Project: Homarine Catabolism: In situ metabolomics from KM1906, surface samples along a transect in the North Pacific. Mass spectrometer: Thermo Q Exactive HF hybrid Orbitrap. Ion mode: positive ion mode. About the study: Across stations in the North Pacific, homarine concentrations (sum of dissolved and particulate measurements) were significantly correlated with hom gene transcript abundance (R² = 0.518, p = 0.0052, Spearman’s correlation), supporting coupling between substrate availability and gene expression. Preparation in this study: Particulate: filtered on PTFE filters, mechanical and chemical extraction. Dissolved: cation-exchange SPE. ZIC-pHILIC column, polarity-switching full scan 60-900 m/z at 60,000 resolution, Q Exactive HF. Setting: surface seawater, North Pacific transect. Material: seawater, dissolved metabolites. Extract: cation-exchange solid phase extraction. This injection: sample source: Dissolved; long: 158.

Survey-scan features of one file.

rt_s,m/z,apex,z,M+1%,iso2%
753,236.039,1.8e4,-,-,-
753,144.081,1.8e4,-,-,-
753,186.149,1.6e4,-,-,-
754,477.105,2.5e4,-,-,-
754,543.209,1.7e4,-,-,-
755,175.054,1.7e4,-,-,-
755,172.097,1.6e4,-,-,-
756,215.988,2.3e4,-,-,-
756,433.103,2.2e4,-,-,-
756,416.373,2.1e4,-,-,-
756,252.045,1.9e4,-,-,-
756,272.143,1.8e4,-,-,-
757,238.976,7.2e4,-,-,-
757,258.021,2.7e4,-,-,-
758,278.969,2.0e4,-,-,-
758,212.164,1.8e4,-,-,-
758,90.055,1.6e4,-,-,-
761,280.899,2.8e4,-,-,-
761,470.937,1.9e4,-,-,-
761,316.954,1.7e4,-,-,-
761,195.138,1.6e4,-,-,-
762,176.093,1.6e4,-,-,-
763,212.055,2.9e4,-,-,-
763,183.040,2.7e4,-,-,-
763,234.039,2.0e4,-,-,-
763,124.041,1.7e4,-,-,-
765,240.918,6.2e4,-,-,-
765,416.847,3.3e4,-,-,-
765,322.867,2.4e4,-,-,-
768,234.918,6.8e4,-,-,-
768,202.144,1.7e4,-,-,-
769,356.880,9.0e4,-,-,-
769,378.862,4.7e4,-,-,-
770,275.928,3.1e4,-,-,-
770,556.842,2.6e4,-,-,-
770,438.829,2.5e4,-,-,-
770,274.894,2.0e4,-,-,-
770,381.880,2.0e4,-,-,-
770,256.165,1.8e4,-,-,-
770,344.892,1.7e4,-,-,-
771,315.920,2.6e4,-,-,-
774,315.986,2.0e4,-,-,-
775,300.885,8.3e4,-,-,-
775,477.868,2.0e4,-,-,-
775,574.853,1.7e4,-,-,-
775,299.943,1.7e4,-,-,-
776,218.936,1.1e5,-,-,-
776,203.955,4.1e4,-,-,-
776,122.006,3.1e4,-,-,-
776,274.910,3.0e4,-,-,-
776,452.880,2.1e4,-,-,-
776,358.877,2.0e4,-,-,-
776,137.057,1.6e4,-,-,-
777,274.959,2.2e4,-,-,-
777,353.906,2.0e4,-,-,-
777,139.075,1.8e4,-,-,-
777,278.995,1.7e4,-,-,-
777,96.958,4.6e4,-,-,-
777,620.780,1.8e4,-,-,-
777,416.861,1.8e4,-,-,-
777,360.851,1.6e4,-,-,-
778,478.865,7.8e4,-,-,-
778,279.903,3.5e4,-,-,-
778,300.977,1.8e4,-,-,-
778,124.051,1.8e4,-,-,-
778,329.280,1.7e4,-,-,-
778,106.065,1.7e4,-,-,-
778,557.841,1.6e4,-,-,-
779,140.959,6.8e4,-,-,-
779,357.880,2.1e4,-,-,-
780,77.039,3.5e4,-,-,-
780,396.395,2.2e4,-,-,-
780,268.893,1.8e4,-,-,-
780,369.135,1.8e4,-,-,-
780,130.065,1.7e4,-,-,-
780,404.859,1.6e4,-,-,-
780,252.045,1.6e4,-,-,-
780,284.294,1.6e4,-,-,-
781,401.887,6.5e4,-,-,-
781,120.972,2.4e4,-,-,-
781,353.936,1.6e4,-,-,-
782,144.081,1.8e4,-,-,-
782,124.041,1.6e4,-,-,-
783,168.946,7.5e4,-,-,-
783,402.884,3.7e4,-,-,-
783,480.862,2.2e4,-,-,-
783,183.102,1.8e4,-,-,-
784,202.921,6.2e4,-,-,-
784,475.893,3.5e4,-,-,-
785,151.096,1.8e4,-,-,-
786,234.040,1.9e4,-,-,-
786,354.050,1.8e4,-,-,-
786,314.146,1.8e4,-,-,-
787,121.101,1.6e4,-,-,-
788,78.956,3.0e4,-,-,-
788,191.988,2.1e4,-,-,-
789,216.159,1.7e4,-,-,-
791,115.050,1.8e4,-,-,-
792,162.929,5.5e4,-,-,-
792,106.972,1.7e4,-,-,-
792,172.097,1.7e4,-,-,-
792,113.060,1.7e4,-,-,-
794,307.150,1.8e4,-,-,-
795,209.153,1.9e4,-,-,-
795,502.881,1.8e4,-,-,-
795,299.943,1.7e4,-,-,-
797,468.942,1.6e4,-,-,-
799,218.009,2.3e4,-,-,-
799,149.117,2.1e4,-,-,-
799,210.196,1.8e4,-,-,-
799,600.849,1.8e4,-,-,-
800,399.891,6.6e4,-,-,-
800,244.946,2.1e4,-,-,-
800,256.165,1.6e4,-,-,-
801,200.982,4.8e4,-,-,-
802,86.061,1.1e5,-,-,-
802,222.040,3.5e4,-,-,-
802,125.038,3.0e4,-,-,-
802,135.066,2.1e4,-,-,-
802,202.933,1.8e4,-,-,-
802,105.070,1.8e4,-,-,-
802,213.077,1.8e4,-,-,-
802,158.117,1.7e4,-,-,-
803,96.056,5.2e4,-,-,-
803,85.051,4.9e4,-,-,-
803,120.056,4.8e4,-,-,-
803,77.039,3.4e4,-,-,-
803,107.061,2.8e4,-,-,-
803,70.041,2.5e4,-,-,-
803,97.051,2.4e4,-,-,-
803,84.058,2.0e4,-,-,-
803,120.081,1.7e4,-,-,-
804,222.964,4.6e4,-,-,-
804,69.045,3.7e4,-,-,-
804,482.836,2.0e4,-,-,-
804,84.081,1.8e4,-,-,-
805,73.040,2.1e4,-,-,-
805,129.957,2.0e4,-,-,-
805,323.910,1.9e4,-,-,-
805,130.061,1.8e4,-,-,-
805,84.045,1.6e4,-,-,-
806,423.903,1.8e4,-,-,-
807,422.869,4.0e4,-,-,-
807,479.864,3.0e4,-,-,-
807,457.880,2.3e4,-,-,-
807,140.021,2.0e4,-,-,-
807,322.910,8.7e4,-,-,-
807,144.081,2.4e4,-,-,-
807,460.854,2.1e4,-,-,-
807,186.944,2.0e4,-,-,-
808,144.927,8.3e4,-,-,-
808,382.876,6.4e4,1,29,-
808,321.913,2.3e4,-,-,-
808,115.087,1.6e4,-,-,-
809,363.002,2.3e4,-,-,-
809,241.003,1.7e4,-,-,-
809,112.095,1.7e4,-,-,-
809,416.373,1.6e4,-,-,-
810,660.816,1.9e4,-,-,-
810,368.097,1.7e4,-,-,-
810,522.872,1.6e4,-,-,-
811,476.891,2.2e4,-,-,-
811,179.064,1.7e4,-,-,-
811,129.091,1.6e4,-,-,-
812,397.915,4.4e4,-,-,-
812,272.143,2.2e4,-,-,-
812,582.838,1.9e4,-,-,-
812,202.180,1.6e4,-,-,-
813,474.893,1.1e5,-,-,-
813,220.925,4.2e4,-,-,-
813,129.077,2.2e4,-,-,-
815,77.039,2.9e4,-,-,-
815,109.076,2.1e4,-,-,-
816,304.899,3.9e4,-,-,-
816,136.950,2.5e4,-,-,-
817,142.948,3.2e4,-,-,-
817,398.913,2.6e4,-,-,-
817,166.050,1.9e4,-,-,-
820,395.919,4.3e4,-,-,-
820,147.080,1.9e4,-,-,-
820,381.880,1.6e4,-,-,-
821,393.957,2.0e4,-,-,-
822,77.039,3.5e4,-,-,-
822,321.967,2.6e4,-,-,-
822,188.128,1.9e4,-,-,-
823,456.883,3.3e4,-,-,-
824,262.938,2.6e4,-,-,-
824,642.873,2.4e4,-,-,-
824,356.279,2.1e4,-,-,-
824,248.960,2.0e4,-,-,-
824,329.017,2.0e4,-,-,-
824,578.867,2.0e4,-,-,-
824,340.348,1.9e4,-,-,-
825,364.027,3.4e4,-,-,-
825,448.958,2.5e4,-,-,-
825,500.890,2.3e4,-,-,-
825,387.938,1.8e4,-,-,-
825,140.107,1.6e4,-,-,-
825,323.910,1.6e4,-,-,-
825,175.053,1.6e4,-,-,-
